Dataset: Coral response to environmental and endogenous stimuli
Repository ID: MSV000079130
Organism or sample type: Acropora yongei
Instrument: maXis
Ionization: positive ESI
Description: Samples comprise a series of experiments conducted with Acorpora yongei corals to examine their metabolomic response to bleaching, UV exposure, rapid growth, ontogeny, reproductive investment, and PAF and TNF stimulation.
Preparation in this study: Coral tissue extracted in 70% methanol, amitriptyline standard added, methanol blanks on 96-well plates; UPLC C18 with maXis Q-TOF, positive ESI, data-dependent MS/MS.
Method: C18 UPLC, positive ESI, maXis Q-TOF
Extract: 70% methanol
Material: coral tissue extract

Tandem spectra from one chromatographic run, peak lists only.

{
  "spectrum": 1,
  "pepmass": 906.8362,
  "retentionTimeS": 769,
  "ms2": [[90.9775, 21], [158.9664, 23], [216.9326, 12], [221.0350, 13], [226.9498, 68], [294.9390, 13], [303.9029, 17], [362.9243, 49], [362.9892, 13], [363.9313, 23], [378.9105, 12], [380.9470, 12], [430.9139, 100], [431.9119, 18], [432.9134, 12], [498.8987, 74], [499.9234, 12], [500.9018, 14], [566.8881, 26], [634.8647, 20], [705.8209, 13], [893.8647, 14]]
}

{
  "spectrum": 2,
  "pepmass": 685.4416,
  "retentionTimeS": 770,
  "ms2": [[158.9632, 15], [200.9467, 15], [226.9568, 49], [244.9866, 15], [247.9171, 14], [260.9439, 20], [265.9701, 32], [278.8918, 15], [291.1475, 15], [302.9357, 20], [342.8730, 15], [349.9476, 18], [354.8866, 16], [396.9042, 16], [398.9447, 18], [413.2674, 16], [429.3018, 14], [464.9078, 14], [481.2607, 15], [619.5300, 15], [682.5800, 17], [685.4347, 100]]
}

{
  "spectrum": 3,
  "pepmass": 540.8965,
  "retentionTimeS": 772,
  "ms2": [[129.9877, 22], [135.0070, 50], [158.9688, 10], [200.9537, 100], [200.9955, 9], [202.9644, 11], [202.9892, 12], [203.0661, 13], [226.9514, 29], [233.1141, 15], [262.9545, 10], [265.9645, 12], [272.1765, 9], [272.9223, 9], [273.1656, 10], [294.9435, 9], [311.8582, 10], [336.9374, 11], [472.2541, 11], [537.6318, 11], [538.6198, 11], [539.3039, 9]]
}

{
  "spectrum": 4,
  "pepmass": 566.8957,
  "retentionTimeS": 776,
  "ms2": [[90.9827, 5], [158.9655, 42], [159.9681, 7], [216.9268, 3], [221.0764, 5], [226.9525, 100], [227.9541, 13], [228.9523, 5], [265.1367, 3], [294.9410, 3], [298.3017, 4], [298.9138, 3], [309.2027, 4], [311.3094, 4], [366.9051, 5], [368.8862, 4], [434.8991, 3], [498.9094, 4], [530.8182, 3], [564.3729, 4], [564.6170, 5], [565.3170, 4]]
}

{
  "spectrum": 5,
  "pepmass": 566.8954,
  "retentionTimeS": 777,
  "ms2": [[48.9713, 5], [131.1666, 5], [158.9652, 49], [161.1739, 4], [162.0163, 7], [223.1318, 5], [226.9522, 100], [227.9562, 14], [228.9603, 4], [229.9581, 5], [253.1429, 4], [278.9448, 4], [294.9351, 11], [302.1776, 4], [343.8798, 4], [364.0136, 4], [385.2395, 4], [508.8400, 4], [532.3369, 4], [564.3729, 4], [564.6424, 4], [565.3687, 4]]
}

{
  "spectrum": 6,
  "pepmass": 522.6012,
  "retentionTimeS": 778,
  "ms2": [[135.0052, 17], [140.9590, 11], [162.9397, 14], [200.9527, 11], [226.9551, 15], [241.1641, 20], [249.9267, 15], [250.9345, 11], [251.1300, 15], [252.9625, 11], [270.3202, 14], [271.3228, 14], [298.9104, 10], [300.9231, 11], [317.8961, 14], [335.1015, 15], [386.1815, 13], [403.1934, 11], [459.4102, 14], [505.2460, 12], [520.2657, 12], [522.5947, 100]]
}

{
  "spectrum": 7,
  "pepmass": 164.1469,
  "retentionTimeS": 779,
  "ms2": [[93.0854, 5], [104.0528, 6], [105.0846, 7], [106.0709, 9], [107.0728, 23], [118.0661, 7], [120.0828, 30], [121.0850, 6], [122.0971, 8], [132.0824, 8], [133.0975, 7], [134.0978, 56], [135.1050, 100], [136.1086, 22], [138.0937, 6], [148.1133, 49], [149.1221, 29], [150.1198, 5], [150.1393, 6], [152.0106, 5], [162.1281, 6], [164.1431, 20]]
}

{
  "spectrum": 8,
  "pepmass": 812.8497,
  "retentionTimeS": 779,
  "ms2": [[135.1039, 11], [150.1293, 100], [151.1325, 26], [158.9671, 12], [184.0692, 8], [200.9699, 13], [226.9558, 58], [243.9415, 10], [265.9576, 19], [282.9380, 9], [336.9328, 11], [369.1696, 8], [407.0033, 8], [407.9554, 8], [430.9392, 9], [472.9030, 21], [474.9329, 19], [498.8990, 14], [540.8914, 12], [608.8721, 12], [610.9112, 9], [769.5349, 10]]
}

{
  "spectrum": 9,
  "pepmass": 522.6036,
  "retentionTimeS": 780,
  "ms2": [[135.0147, 7], [158.9669, 9], [163.1128, 8], [175.9553, 6], [200.9543, 12], [203.0688, 6], [206.9040, 9], [219.8977, 7], [226.9464, 13], [243.1279, 6], [270.3114, 8], [298.9146, 8], [304.9591, 8], [326.9122, 8], [327.2613, 6], [349.1521, 6], [358.8569, 7], [404.9223, 6], [447.2798, 7], [450.9110, 8], [520.5709, 6], [522.5959, 100]]
}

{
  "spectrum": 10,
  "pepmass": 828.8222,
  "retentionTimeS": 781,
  "ms2": [[135.0058, 17], [184.0692, 17], [226.9534, 100], [284.9066, 27], [294.9370, 27], [296.9907, 17], [352.8912, 28], [354.9012, 41], [362.9229, 26], [366.8866, 18], [404.9140, 31], [420.8899, 38], [422.8867, 29], [422.9310, 17], [430.9175, 20], [472.9041, 32], [488.8706, 27], [490.9411, 20], [578.8669, 21], [744.8618, 19], [769.4910, 18], [771.4908, 22]]
}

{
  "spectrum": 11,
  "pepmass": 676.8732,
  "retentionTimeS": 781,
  "ms2": [[135.0078, 11], [137.0060, 14], [158.9630, 22], [197.9709, 13], [200.9539, 100], [202.9582, 13], [226.9503, 40], [233.9198, 11], [242.9293, 14], [265.9631, 17], [268.9409, 22], [270.9767, 36], [310.9344, 18], [336.9272, 73], [338.9786, 11], [339.3084, 11], [362.9300, 12], [404.9222, 15], [422.8573, 11], [430.9021, 15], [434.9081, 14], [584.9397, 14]]
}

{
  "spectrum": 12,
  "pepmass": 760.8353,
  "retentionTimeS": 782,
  "ms2": [[158.9628, 33], [200.9585, 27], [216.9243, 43], [218.9072, 17], [226.9523, 100], [244.9715, 16], [270.9756, 16], [284.9938, 16], [336.9271, 29], [352.8996, 50], [354.9004, 30], [362.9281, 22], [363.9156, 20], [404.9123, 33], [420.8874, 35], [462.8684, 21], [472.9013, 17], [476.2236, 19], [478.8852, 16], [540.8929, 16], [592.8116, 16], [599.8486, 21]]
}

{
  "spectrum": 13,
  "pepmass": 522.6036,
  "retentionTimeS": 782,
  "ms2": [[135.0078, 16], [158.9628, 22], [162.9425, 16], [200.9574, 22], [226.9521, 14], [230.9253, 14], [268.2930, 14], [270.3277, 17], [281.8946, 17], [298.9247, 17], [299.9130, 12], [303.1511, 14], [309.2067, 12], [322.8265, 14], [433.0094, 12], [434.8957, 13], [442.3856, 17], [475.8155, 16], [489.2800, 11], [520.2575, 12], [520.5435, 12], [522.5981, 100]]
}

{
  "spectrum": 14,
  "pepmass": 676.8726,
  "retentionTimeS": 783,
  "ms2": [[121.0253, 7], [158.9671, 21], [200.9530, 100], [216.9242, 15], [226.9532, 26], [265.9640, 22], [270.9824, 27], [294.9466, 9], [328.2375, 7], [336.9301, 53], [404.9086, 23], [407.9232, 7], [423.9301, 8], [425.8745, 7], [434.2525, 8], [466.8674, 8], [473.9028, 7], [482.8170, 7], [525.0163, 9], [539.1875, 8], [581.9448, 9], [674.5428, 7]]
}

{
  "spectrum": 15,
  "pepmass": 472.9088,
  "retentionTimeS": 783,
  "ms2": [[129.9911, 27], [132.9667, 26], [132.9920, 23], [135.0036, 70], [136.0062, 18], [174.9535, 24], [200.0681, 19], [200.9515, 100], [226.9569, 47], [272.9187, 18], [295.1175, 20], [323.8857, 23], [334.8616, 15], [337.1708, 11], [338.9529, 13], [350.1567, 13], [362.9594, 12], [377.2085, 15], [470.2836, 22], [471.3320, 21], [471.3435, 17], [471.3619, 12]]
}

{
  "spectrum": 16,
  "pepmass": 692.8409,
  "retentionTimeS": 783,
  "ms2": [[158.9687, 18], [200.9515, 36], [215.9492, 11], [216.9248, 25], [218.9213, 13], [226.9533, 100], [227.2324, 12], [268.9322, 12], [270.9824, 35], [272.1237, 12], [293.9630, 12], [294.9423, 22], [336.9328, 17], [352.8982, 44], [362.9254, 26], [387.1565, 14], [422.8981, 23], [434.8810, 14], [487.1911, 12], [621.4370, 14], [623.3634, 15], [690.4534, 12]]
}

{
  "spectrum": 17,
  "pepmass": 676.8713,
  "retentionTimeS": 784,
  "ms2": [[158.9607, 8], [200.9528, 100], [202.9579, 8], [202.9963, 9], [216.9310, 8], [226.9525, 36], [227.9519, 16], [230.9310, 8], [265.9641, 13], [266.9188, 7], [270.9778, 26], [294.9292, 8], [301.2168, 8], [336.9263, 37], [337.9507, 7], [368.3591, 7], [378.8965, 12], [378.9228, 9], [404.9147, 21], [474.9557, 8], [608.8793, 9], [632.3937, 8]]
}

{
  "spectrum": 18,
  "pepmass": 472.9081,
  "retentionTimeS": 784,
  "ms2": [[135.0040, 100], [158.9611, 15], [160.9972, 17], [161.0199, 23], [200.0595, 19], [200.9538, 73], [210.0040, 27], [226.9557, 26], [242.9331, 15], [246.9156, 25], [258.8907, 29], [270.9769, 36], [285.1682, 17], [330.8746, 25], [340.0783, 16], [348.8727, 26], [353.1045, 14], [416.8501, 15], [438.8718, 24], [469.2393, 14], [471.2302, 31], [471.3253, 40]]
}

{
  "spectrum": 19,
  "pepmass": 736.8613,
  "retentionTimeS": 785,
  "ms2": [[158.9659, 15], [200.9528, 11], [226.9518, 100], [268.9352, 10], [270.9840, 11], [298.0200, 11], [336.9381, 11], [341.1985, 11], [362.9256, 20], [363.9341, 11], [396.8918, 10], [399.2193, 12], [404.9004, 10], [425.2706, 11], [430.9114, 29], [462.8850, 11], [472.8870, 11], [486.8305, 12], [530.8559, 10], [566.8762, 15], [635.8645, 13], [702.8675, 13]]
}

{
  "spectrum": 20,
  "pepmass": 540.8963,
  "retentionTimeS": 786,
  "ms2": [[135.0019, 7], [145.9595, 4], [158.9630, 13], [174.9478, 5], [197.9742, 6], [200.9525, 100], [202.9604, 4], [208.9408, 5], [226.9515, 11], [230.9216, 4], [265.9633, 8], [270.9803, 6], [276.9405, 4], [294.9407, 5], [308.8856, 5], [310.9338, 11], [337.7366, 5], [339.0362, 4], [416.8332, 4], [437.1883, 4], [516.8435, 6], [526.9227, 5]]
}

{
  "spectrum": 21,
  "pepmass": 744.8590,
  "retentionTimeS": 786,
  "ms2": [[129.9885, 11], [158.9619, 26], [200.9539, 14], [226.9532, 90], [227.9598, 13], [268.9413, 11], [268.9707, 10], [270.9756, 10], [336.9233, 65], [338.9341, 10], [362.9310, 13], [404.9124, 48], [406.9620, 17], [410.2164, 10], [430.9161, 18], [446.8830, 10], [472.9043, 100], [473.9118, 16], [474.9248, 24], [490.8734, 11], [540.8975, 51], [608.8724, 28]]
}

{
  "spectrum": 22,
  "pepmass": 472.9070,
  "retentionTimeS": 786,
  "ms2": [[72.8836, 14], [79.8948, 12], [123.0410, 12], [135.0048, 28], [158.9637, 14], [159.0233, 15], [174.9541, 37], [198.9769, 12], [200.0585, 13], [200.9520, 100], [214.1421, 11], [226.9485, 10], [264.8642, 11], [266.8761, 14], [268.1195, 10], [270.9686, 11], [306.8795, 10], [312.9370, 10], [340.3567, 13], [348.8536, 12], [427.2997, 10], [471.3272, 11]]
}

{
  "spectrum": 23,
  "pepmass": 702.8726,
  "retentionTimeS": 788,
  "ms2": [[156.1384, 3], [158.9650, 9], [200.9542, 3], [226.9528, 100], [227.2595, 2], [227.9597, 7], [228.9612, 4], [254.9928, 2], [268.9748, 2], [291.0021, 2], [294.9394, 19], [336.9221, 2], [362.9277, 27], [363.9319, 3], [378.9268, 2], [430.9162, 14], [498.9000, 3], [606.7950, 2]]
}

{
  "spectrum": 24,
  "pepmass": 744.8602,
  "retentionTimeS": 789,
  "ms2": [[158.9651, 31], [164.0138, 10], [200.9538, 65], [226.9539, 61], [265.9674, 9], [270.9760, 12], [294.9453, 14], [306.8910, 19], [308.8889, 9], [310.9204, 10], [336.9288, 100], [336.9800, 9], [362.9280, 28], [378.9130, 16], [404.9172, 84], [406.9129, 14], [413.2658, 14], [430.9124, 12], [446.8988, 10], [514.8826, 13], [582.8773, 18], [650.8698, 14]]
}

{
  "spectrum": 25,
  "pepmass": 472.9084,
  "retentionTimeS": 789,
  "ms2": [[106.9576, 12], [128.9563, 17], [135.0050, 10], [158.9659, 16], [174.9526, 23], [200.0657, 14], [200.9528, 100], [202.0597, 17], [226.9544, 10], [240.9081, 10], [244.8875, 12], [258.8990, 12], [261.1406, 10], [284.9267, 15], [285.1317, 10], [310.8807, 12], [310.9309, 15], [348.8696, 10], [377.2048, 11], [406.2851, 10], [417.7777, 10], [438.2140, 10]]
}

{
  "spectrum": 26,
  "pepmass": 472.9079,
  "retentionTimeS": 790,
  "ms2": [[123.0437, 11], [129.9936, 12], [150.0566, 15], [174.9539, 17], [200.0684, 9], [200.9556, 100], [201.0690, 10], [202.9556, 10], [223.0760, 11], [226.9526, 18], [236.9278, 12], [238.8863, 9], [258.8887, 10], [280.8763, 10], [292.8971, 11], [330.8526, 10], [335.8498, 10], [350.8600, 10], [360.8209, 12], [397.8100, 10], [454.1714, 12], [471.2904, 12]]
}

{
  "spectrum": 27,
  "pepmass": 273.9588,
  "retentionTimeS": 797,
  "ms2": [[101.9462, 19], [114.9168, 20], [121.0406, 21], [139.8857, 22], [140.9211, 22], [150.9401, 20], [152.9459, 20], [158.9287, 100], [161.9278, 21], [165.8846, 20], [174.9002, 29], [175.9049, 21], [186.9259, 37], [193.9009, 22], [197.9035, 21], [206.9448, 23], [210.9135, 21], [214.9004, 22], [218.9247, 22], [220.8873, 21], [253.9100, 25], [266.9417, 23]]
}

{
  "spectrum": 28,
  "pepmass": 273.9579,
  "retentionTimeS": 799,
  "ms2": [[116.9421, 20], [140.9200, 50], [141.8797, 19], [156.8890, 20], [158.9290, 100], [159.9334, 19], [164.9227, 22], [170.9236, 29], [174.9014, 50], [178.9215, 21], [183.9341, 20], [185.0180, 19], [185.8907, 19], [186.9190, 19], [187.9285, 18], [198.0104, 22], [214.9850, 20], [226.9434, 22], [234.9435, 18], [247.9268, 18], [260.8991, 21], [270.8840, 22]]
}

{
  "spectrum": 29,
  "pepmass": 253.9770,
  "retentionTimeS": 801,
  "ms2": [[96.9286, 34], [140.9181, 44], [148.9853, 21], [158.9271, 100], [160.9187, 24], [167.0089, 20], [167.9162, 31], [169.9136, 52], [170.9177, 31], [170.9592, 20], [172.9059, 19], [172.9242, 21], [178.9333, 26], [179.9073, 21], [183.9192, 19], [185.9283, 31], [192.9283, 35], [195.9566, 21], [197.9340, 22], [199.9241, 27], [210.9352, 21], [235.9294, 20]]
}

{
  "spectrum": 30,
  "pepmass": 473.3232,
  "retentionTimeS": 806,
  "ms2": [[149.0404, 25], [200.0650, 44], [207.0711, 38], [223.0616, 28], [268.1178, 21], [270.1144, 18], [326.8250, 19], [327.8332, 16], [348.3485, 21], [350.3199, 16], [354.8640, 18], [355.0215, 21], [361.8372, 18], [368.3511, 29], [369.2798, 20], [383.8305, 18], [396.8486, 16], [405.4662, 20], [424.7860, 19], [425.1183, 19], [448.8374, 17], [473.3186, 100]]
}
